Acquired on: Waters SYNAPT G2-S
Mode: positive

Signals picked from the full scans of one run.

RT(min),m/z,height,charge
0.64,155.071,4.6e2,-
0.64,113.096,4.3e2,-
0.64,281.136,4.3e2,-
0.66,164.070,2.1e3,-
0.66,367.010,1.9e3,-
0.66,227.116,1.4e3,-
0.66,265.141,1.2e3,-
0.66,208.133,7.1e2,-
0.66,333.205,6.5e2,-
0.66,169.050,6.1e2,-
0.66,294.242,5.3e2,-
0.66,291.196,4.6e2,-
0.68,228.102,1.4e3,-
0.68,117.057,1.1e3,-
0.68,610.182,7.9e2,1
0.69,315.085,2.3e3,-
0.69,214.143,1.8e3,-
0.69,245.128,1.8e3,-
0.69,149.107,1.5e3,-
0.69,187.123,7.7e2,-
0.71,279.231,1.4e3,-
0.73,195.113,2.3e3,-
0.73,162.091,2.0e3,-
0.73,165.138,1.9e3,-
0.73,165.102,1.9e3,-
0.73,201.162,1.8e3,-
0.73,151.086,1.6e3,-
0.73,277.216,1.5e3,-
0.73,195.149,1.3e3,-
0.73,167.118,9.4e2,-
0.75,193.122,2.3e3,-
0.75,203.143,2.3e3,-
0.75,149.133,2.3e3,-
0.75,187.148,2.3e3,-
0.75,249.148,2.3e3,-
0.75,147.080,2.3e3,-
0.75,132.081,2.3e3,-
0.75,217.122,2.2e3,-
0.75,175.112,2.2e3,-
0.75,317.175,2.2e3,-
0.75,276.126,2.2e3,-
0.75,189.164,2.2e3,-
0.75,281.174,2.2e3,-
0.75,121.065,2.2e3,-
0.75,262.145,2.1e3,-
0.75,235.169,2.1e3,-
0.75,247.133,2.1e3,-
0.75,248.129,2.1e3,-
0.75,274.108,2.1e3,-
0.75,125.060,2.1e3,-
0.75,194.117,2.1e3,-
0.75,151.075,2.0e3,-
0.75,126.055,2.0e3,-
0.75,308.150,1.9e3,-
0.75,169.133,1.9e3,-
0.75,189.091,1.9e3,-
0.75,201.127,1.9e3,-
0.75,206.048,1.9e3,-
0.75,238.107,1.8e3,-
0.75,245.116,1.8e3,-
0.75,284.182,1.8e3,-
0.75,177.091,1.8e3,-
0.75,192.138,1.8e3,-
0.75,123.080,1.8e3,-
0.75,169.098,1.8e3,-
0.75,161.096,1.7e3,-
0.75,130.065,1.7e3,-
0.75,206.081,1.7e3,-
0.75,279.158,1.7e3,-
0.75,217.158,1.7e3,-
0.75,370.168,1.6e3,-
0.75,114.066,1.6e3,-
0.75,185.131,1.6e3,-
0.75,210.112,1.6e3,-
0.75,115.054,1.6e3,-
0.75,167.070,1.6e3,-
0.75,171.116,1.6e3,-
0.75,212.128,1.6e3,-
0.75,206.118,1.5e3,-
0.75,126.092,1.5e3,-
0.75,109.065,1.5e3,-
0.75,225.124,1.4e3,-
0.75,250.108,1.4e3,-
0.75,194.154,1.4e3,-
0.75,240.122,1.4e3,-
0.75,275.139,1.4e3,-
0.75,117.070,1.4e3,-
0.75,149.071,1.4e3,-
0.75,237.185,1.4e3,-
0.75,289.181,1.4e3,-
0.75,217.097,1.4e3,-
0.75,143.086,1.4e3,-
0.75,205.097,1.3e3,-
0.75,239.085,1.3e3,-
0.75,157.102,1.3e3,-
0.75,153.102,1.3e3,-
0.75,159.080,1.3e3,-
0.75,267.171,1.3e3,-
0.75,222.149,1.3e3,-
0.75,236.128,1.3e3,-
